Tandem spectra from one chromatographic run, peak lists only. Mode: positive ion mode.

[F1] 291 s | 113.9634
(113.964 100),
(103.009 34),
(100.943 20),
(97.065 18),
(90.946 37)

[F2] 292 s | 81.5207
(79.517 27),
(79.017 87),
(77.526 10),
(76.517 100)

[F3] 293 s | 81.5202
(79.519 33),
(79.018 79),
(76.515 100),
(74.975 10)

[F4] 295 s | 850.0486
(850.047 15),
(808.991 16),
(808.004 100),
(675.985 11),
(563.973 5),
(246.921 6),
(245.938 5),
(228.910 6),
(227.928 6),
(225.932 5)

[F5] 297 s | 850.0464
(850.053 14),
(810.020 5),
(809.007 26),
(808.391 4),
(807.999 100),
(675.981 15),
(563.966 11),
(543.962 9),
(228.907 6),
(225.933 7),
(175.986 6),
(165.942 6)

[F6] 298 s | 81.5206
(80.017 22),
(79.018 100),
(75.076 9),
(74.997 28)

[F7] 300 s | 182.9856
(177.983 7),
(169.969 6),
(165.088 9),
(160.970 7),
(159.965 16),
(155.972 18),
(142.957 6),
(141.958 100),
(137.094 8),
(123.084 9),
(121.102 7),
(113.962 30),
(113.058 12),
(110.942 7),
(109.103 6),
(105.958 7),
(99.981 6),
(97.968 30)

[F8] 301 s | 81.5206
(79.521 13),
(79.019 100),
(76.515 54),
(74.976 11)

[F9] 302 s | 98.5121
(96.994 14),
(96.011 20),
(90.018 7),
(89.025 5),
(88.005 11),
(87.004 100),
(86.979 16),
(77.999 31)

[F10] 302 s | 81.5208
(79.019 100),
(78.109 4),
(77.999 14),
(75.010 15)

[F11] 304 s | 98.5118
(97.010 26),
(96.008 41),
(94.092 7),
(88.004 14),
(87.005 100),
(78.000 30)

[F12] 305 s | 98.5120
(96.009 65),
(88.005 18),
(87.004 100),
(82.996 10),
(78.973 8),
(77.998 26)

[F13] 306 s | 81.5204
(79.516 10),
(79.018 100),
(77.517 8),
(76.514 30)

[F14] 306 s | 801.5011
(801.497 100),
(797.556 6),
(783.295 3),
(551.310 5),
(451.012 3),
(419.219 3),
(375.197 5),
(220.848 4),
(216.095 3),
(200.101 5),
(197.086 5),
(195.101 3),
(193.098 3),
(192.103 3),
(190.893 3),
(157.013 3),
(109.099 4),
(101.059 3)

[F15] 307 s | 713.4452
(713.443 100),
(710.480 1),
(635.143 1),
(507.866 1),
(461.814 1),
(267.159 1),
(267.135 2),
(243.125 2),
(230.118 2),
(225.001 1),
(221.112 1),
(215.089 2),
(193.084 1),
(175.035 1),
(137.058 1),
(123.080 2),
(122.034 1),
(89.059 2)

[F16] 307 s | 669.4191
(669.417 100),
(666.459 4),
(649.454 2),
(603.133 2),
(485.805 2),
(407.296 2),
(357.130 2),
(350.225 2),
(345.196 2),
(327.154 2),
(307.033 2),
(289.901 2),
(287.150 2),
(243.125 3),
(197.080 3),
(171.062 2),
(112.992 3),
(90.066 3)

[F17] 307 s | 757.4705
(757.470 100),
(737.513 9),
(736.497 6),
(570.645 6),
(423.974 6),
(379.919 6),
(309.171 5),
(246.901 9),
(243.120 11),
(209.081 6),
(193.079 6),
(181.089 6),
(165.864 6),
(164.058 6),
(157.088 7),
(156.997 6),
(149.133 5),
(140.081 5)

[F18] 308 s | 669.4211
(669.416 100),
(546.199 4),
(405.224 4),
(325.136 4),
(303.083 4),
(271.147 5),
(243.118 4),
(230.029 4),
(223.092 6),
(197.079 5),
(193.099 5),
(181.007 4),
(170.092 4),
(165.060 5),
(165.021 4),
(163.012 7),
(123.079 4),
(85.066 4)

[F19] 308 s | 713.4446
(713.446 100),
(611.744 11),
(533.164 10),
(452.135 10),
(427.232 18),
(355.172 10),
(337.210 9),
(333.222 11),
(316.124 10),
(305.169 10),
(287.103 13),
(285.095 11),
(255.135 11),
(235.110 10),
(221.119 11),
(183.031 11),
(133.102 12),
(122.070 17)

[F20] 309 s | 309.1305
(309.132 100),
(307.231 20),
(307.161 21),
(291.129 18),
(241.074 10),
(238.033 12),
(237.111 12),
(215.129 11),
(179.068 11),
(165.055 11),
(151.154 12),
(137.058 12),
(123.085 14),
(123.043 26),
(109.101 11),
(109.066 19),
(83.086 12),
(83.049 10)

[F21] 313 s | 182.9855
(175.029 11),
(165.092 11),
(162.012 15),
(159.968 92),
(152.040 14),
(141.959 85),
(130.965 11),
(125.057 11),
(124.120 25),
(123.079 49),
(123.018 16),
(114.944 12),
(113.963 20),
(109.098 11),
(105.951 12),
(97.970 100),
(95.085 11),
(84.956 14)

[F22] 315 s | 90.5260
(88.024 35),
(88.005 38),
(87.005 100),
(82.996 8),
(81.939 7),
(79.018 33),
(77.999 46),
(77.013 13)

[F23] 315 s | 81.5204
(79.018 100),
(78.992 8),
(76.970 4),
(75.084 10)

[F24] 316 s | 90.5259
(88.021 21),
(88.004 6),
(87.004 100),
(82.997 6),
(79.020 6),
(78.999 14),
(77.998 20)

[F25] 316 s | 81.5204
(79.054 14),
(79.018 100)

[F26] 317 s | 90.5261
(88.005 37),
(87.004 100),
(82.995 25),
(79.017 32),
(77.999 21)

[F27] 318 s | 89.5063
(88.003 13),
(87.004 100),
(86.007 6),
(82.997 13),
(79.019 7),
(77.999 30)

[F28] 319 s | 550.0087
(527.983 23),
(527.497 23),
(526.996 26),
(471.986 15),
(319.939 18),
(292.088 18),
(291.149 17),
(237.098 17),
(229.925 39),
(227.926 24),
(223.871 18),
(213.022 17),
(205.092 17),
(188.162 17),
(126.980 19),
(123.043 21),
(115.959 100),
(113.972 16)

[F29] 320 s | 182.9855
(178.070 16),
(165.090 25),
(159.970 79),
(150.019 14),
(147.040 11),
(141.960 100),
(131.973 11),
(126.968 13),
(124.084 13),
(123.083 18),
(113.965 17),
(101.953 10),
(100.942 11),
(99.014 12),
(97.971 67),
(96.971 11),
(95.086 13),
(94.078 11)

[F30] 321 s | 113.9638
(113.964 100),
(108.954 4),
(100.946 19),
(100.007 16),
(97.061 13),
(90.949 19),
(83.063 15),
(80.995 13)

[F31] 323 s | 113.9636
(113.962 100),
(108.964 11),
(103.951 17),
(100.943 9),
(97.065 11),
(91.024 8),
(91.002 11),
(90.948 59),
(85.993 15),
(84.053 18),
(80.996 6)

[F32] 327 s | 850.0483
(808.999 12),
(808.000 100),
(675.980 7),
(543.956 10),
(248.917 4),
(245.937 6),
(227.929 15),
(139.004 4),
(111.081 5)

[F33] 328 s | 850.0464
(850.047 13),
(809.002 23),
(808.000 100),
(676.998 5),
(676.027 5),
(675.980 13),
(563.969 6),
(543.968 7),
(339.944 8),
(299.931 7),
(245.941 17),
(236.959 9),
(235.971 5),
(227.929 12),
(225.932 8),
(207.920 7),
(175.990 6),
(164.958 5)

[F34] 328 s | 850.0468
(850.050 10),
(847.389 4),
(809.010 19),
(807.998 100),
(675.998 9),
(583.983 6),
(236.964 5),
(228.913 6),
(227.930 7),
(123.043 5)

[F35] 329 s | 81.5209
(79.018 100),
(77.233 17),
(76.515 59)

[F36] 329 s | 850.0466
(850.043 7),
(809.005 25),
(807.998 100),
(563.972 14),
(543.965 8),
(542.104 6),
(443.253 6),
(348.972 6),
(299.928 5),
(246.921 8),
(245.936 8),
(243.943 6),
(236.956 5),
(227.929 16),
(225.938 6),
(197.077 7),
(175.991 6),
(99.043 7)

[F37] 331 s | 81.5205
(79.092 5),
(79.018 100),
(74.978 8)

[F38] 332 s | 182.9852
(179.122 10),
(169.033 11),
(159.970 45),
(159.051 18),
(151.042 13),
(142.964 16),
(141.958 100),
(141.937 10),
(140.951 12),
(132.026 14),
(125.059 14),
(123.080 11),
(114.959 32),
(113.967 17),
(97.969 44),
(95.087 16),
(90.952 10),
(88.932 13)

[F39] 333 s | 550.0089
(545.984 22),
(471.500 24),
(359.739 36),
(337.102 21),
(307.190 21),
(289.109 21),
(242.947 24),
(229.922 41),
(225.928 29),
(197.050 25),
(182.091 23),
(125.993 20),
(123.086 41),
(123.038 20),
(115.958 100),
(95.011 46),
(91.053 21),
(75.070 22)

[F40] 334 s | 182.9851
(170.114 14),
(165.051 24),
(141.958 100),
(140.997 14),
(140.961 13),
(139.006 14),
(128.919 14),
(123.119 15),
(123.081 31),
(116.967 13),
(113.055 14),
(111.045 13),
(100.018 18),
(98.971 17),
(97.971 30),
(94.071 13),
(89.939 17),
(79.056 14)

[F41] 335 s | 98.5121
(97.011 8),
(96.093 5),
(96.010 27),
(95.983 13),
(88.025 12),
(88.004 9),
(87.003 100),
(83.993 15),
(81.961 10),
(77.998 15)

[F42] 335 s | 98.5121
(97.003 7),
(96.011 35),
(89.002 9),
(88.024 10),
(88.004 7),
(87.004 100),
(83.996 7),
(78.001 7)

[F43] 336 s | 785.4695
(785.463 100),
(651.034 7),
(414.214 8),
(387.146 10),
(367.096 8),
(355.199 8),
(329.157 8),
(316.151 8),
(308.039 8),
(271.124 12),
(219.102 8),
(176.001 10),
(171.105 8),
(160.991 8),
(123.083 20),
(123.040 16),
(111.043 15),
(97.065 7)

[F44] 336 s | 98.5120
(96.009 18),
(90.990 13),
(90.948 7),
(88.023 17),
(88.008 12),
(87.987 12),
(87.004 100),
(79.003 12),
(77.998 41)

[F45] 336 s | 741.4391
(741.442 100),
(738.476 5),
(737.484 6),
(466.176 4),
(438.176 4),
(413.499 3),
(397.182 4),
(365.198 4),
(337.164 4),
(287.145 4),
(265.116 3),
(237.109 3),
(221.120 4),
(197.086 4),
(170.052 3),
(140.044 5),
(123.042 11),
(101.061 6)

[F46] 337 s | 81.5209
(79.017 97),
(77.518 17),
(76.514 100)

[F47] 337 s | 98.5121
(97.006 36),
(96.010 58),
(90.987 5),
(88.005 100),
(87.003 94),
(78.996 17),
(77.997 39)

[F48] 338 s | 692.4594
(692.460 100),
(617.328 9),
(564.301 10),
(443.387 10),
(345.202 24),
(313.158 10),
(298.102 10),
(287.111 9),
(277.217 16),
(193.035 10),
(177.116 17),
(171.984 10),
(165.055 11),
(153.049 10),
(139.071 9),
(139.008 9),
(133.085 23),
(127.002 9)

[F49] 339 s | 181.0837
(181.083 100),
(165.021 14),
(159.972 31),
(159.952 10),
(147.972 12),
(147.008 12),
(141.960 46),
(141.016 13),
(140.961 13),
(140.088 11),
(139.009 17),
(137.094 12),
(131.977 10),
(123.079 37),
(123.044 13),
(112.966 10),
(105.034 15),
(97.969 28)

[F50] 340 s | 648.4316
(648.423 100),
(645.342 28),
(591.280 20),
(489.315 17),
(401.899 19),
(367.174 17),
(351.141 15),
(329.151 25),
(277.217 21),
(249.135 22),
(193.083 26),
(186.969 15),
(177.114 15),
(157.019 16),
(139.008 27),
(135.081 16),
(123.108 15),
(101.059 24)

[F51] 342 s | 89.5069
(88.006 7),
(87.004 100),
(86.010 5),
(82.996 6),
(79.016 8),
(77.999 21)

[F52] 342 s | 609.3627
(609.363 100),
(441.044 6),
(433.260 6),
(370.922 5),
(282.016 5),
(250.206 6),
(233.153 6),
(213.029 5),
(211.092 8),
(202.117 10),
(183.066 5),
(170.054 5),
(167.119 7),
(137.095 5),
(137.060 9),
(133.082 7),
(123.041 9),
(99.042 9)

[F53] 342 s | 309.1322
(309.133 100),
(307.218 8),
(307.129 8),
(291.026 7),
(269.285 7),
(251.087 7),
(238.115 14),
(237.148 7),
(206.995 7),
(193.088 13),
(190.955 7),
(179.001 7),
(162.140 9),
(156.062 9),
(139.071 10),
(125.096 10),
(123.081 10),
(112.115 9)

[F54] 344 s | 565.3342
(565.332 100),
(501.283 5),
(417.425 5),
(349.076 6),
(321.915 5),
(313.161 7),
(253.142 5),
(236.063 5),
(194.069 6),
(179.069 4),
(177.092 5),
(172.945 4),
(145.055 5),
(139.079 5),
(125.022 5),
(123.078 13),
(101.065 6),
(97.064 10)

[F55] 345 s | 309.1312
(309.131 100),
(307.154 8),
(294.073 6),
(293.211 8),
(277.036 7),
(250.156 7),
(245.156 9),
(226.078 7),
(193.080 6),
(165.093 7),
(163.074 12),
(138.989 8),
(137.100 6),
(137.057 10),
(123.079 17),
(123.048 7),
(121.064 6),
(101.059 6)

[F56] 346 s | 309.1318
(309.130 100),
(299.924 7),
(294.177 9),
(257.053 7),
(209.012 7),
(202.109 8),
(193.080 8),
(188.991 7),
(177.125 9),
(171.037 9),
(156.105 10),
(137.131 8),
(136.083 7),
(135.079 7),
(123.114 7),
(123.041 7),
(111.065 7),
(93.031 7)

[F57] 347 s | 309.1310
(309.130 100),
(307.156 16),
(305.136 9),
(289.036 10),
(220.051 10),
(218.873 11),
(201.867 9),
(195.139 10),
(161.132 10),
(151.146 11),
(137.008 18),
(123.114 9),
(123.081 25),
(123.042 26),
(118.996 10),
(97.101 12),
(97.063 10),
(80.950 9)

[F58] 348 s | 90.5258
(89.002 29),
(88.024 24),
(88.002 46),
(87.004 100),
(82.997 11),
(79.020 18),
(77.999 40),
(74.976 9)

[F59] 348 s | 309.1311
(309.134 100),
(307.193 7),
(259.122 7),
(251.998 6),
(237.119 8),
(219.073 6),
(183.033 8),
(182.994 8),
(139.012 8),
(137.039 6),
(128.995 6),
(125.138 8),
(123.039 13),
(119.086 7),
(113.046 6),
(109.092 7),
(98.972 7),
(93.069 12)

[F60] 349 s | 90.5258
(88.004 32),
(87.004 100),
(85.020 9),
(82.997 13),
(81.936 9),
(79.020 8)

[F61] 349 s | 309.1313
(309.130 100),
(307.305 9),
(307.176 9),
(307.157 10),
(251.131 8),
(243.964 10),
(223.016 10),
(215.067 8),
(205.128 10),
(202.112 12),
(184.128 8),
(180.044 11),
(147.090 10),
(137.058 20),
(123.078 8),
(107.086 13),
(97.063 8),
(93.070 15)

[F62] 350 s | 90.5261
(88.004 32),
(87.005 100),
(84.109 5),
(82.996 29),
(79.999 12),
(79.094 16),
(79.079 11),
(78.998 13),
(77.998 38),
(76.934 13)

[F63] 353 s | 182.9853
(179.105 12),
(177.994 9),
(159.969 36),
(153.958 13),
(141.959 100),
(141.089 10),
(140.949 17),
(134.063 12),
(129.999 11),
(126.958 9),
(123.082 10),
(117.947 10),
(117.056 9),
(113.963 31),
(112.957 10),
(105.061 9),
(97.968 39),
(84.018 9)

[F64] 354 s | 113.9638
(113.964 100),
(103.944 9),
(100.943 12),
(90.946 3),
(90.001 6),
(88.968 5),
(87.080 7),
(85.072 5),
(80.996 19)

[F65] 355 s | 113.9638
(113.963 100),
(110.066 3),
(100.997 7),
(99.024 8),
(99.007 6),
(97.061 9),
(90.947 18),
(90.001 7),
(86.941 8),
(80.994 13)

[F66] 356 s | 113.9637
(113.964 100),
(111.037 9),
(106.035 13),
(101.010 16),
(100.944 9),
(99.007 27),
(94.004 9),
(89.998 16)

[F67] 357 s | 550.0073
(547.319 16),
(527.991 36),
(527.495 34),
(514.214 14),
(491.038 19),
(475.354 13),
(440.471 18),
(345.150 13),
(303.156 15),
(229.924 13),
(222.027 17),
(186.968 14),
(179.111 15),
(177.094 21),
(166.945 17),
(118.089 16),
(115.961 100),
(97.064 15)

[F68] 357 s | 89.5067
(88.006 5),
(87.004 100),
(86.006 7),
(82.996 15),
(79.018 10),
(78.999 6),
(77.999 26)

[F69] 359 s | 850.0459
(850.047 10),
(809.007 12),
(808.003 100),
(246.925 4),
(245.940 5),
(228.910 5),
(137.056 4)

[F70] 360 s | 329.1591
(329.154 100),
(253.107 16),
(223.036 21),
(189.958 18),
(177.126 16),
(175.995 21),
(165.050 16),
(161.128 16),
(155.038 16),
(153.026 24),
(147.087 17),
(124.043 15),
(123.083 15),
(121.013 30),
(111.077 16),
(95.014 15),
(83.049 16),
(77.005 27)

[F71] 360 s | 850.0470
(850.038 10),
(810.003 9),
(808.999 22),
(808.002 100),
(675.978 11),
(451.963 6),
(319.937 9),
(313.155 4),
(310.177 4),
(248.926 8),
(245.938 8),
(227.930 5),
(212.914 7),
(185.954 7),
(179.069 5),
(123.041 11)

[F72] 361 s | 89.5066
(88.003 8),
(87.004 100),
(82.996 16),
(77.999 16)

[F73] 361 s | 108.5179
(98.015 9),
(96.010 7),
(95.010 24),
(87.003 100),
(86.006 33),
(82.995 13),
(81.938 10),
(79.944 6),
(77.999 30),
(77.001 5)

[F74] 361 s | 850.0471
(850.049 17),
(810.013 6),
(809.005 16),
(807.995 100),
(675.983 17),
(431.944 8),
(319.933 8),
(245.939 12),
(228.909 12),
(212.915 4),
(207.919 4)

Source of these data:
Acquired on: maXis
Run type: blank
Method: maXis
Study: UCSF E lenta cultures of 30 isolates
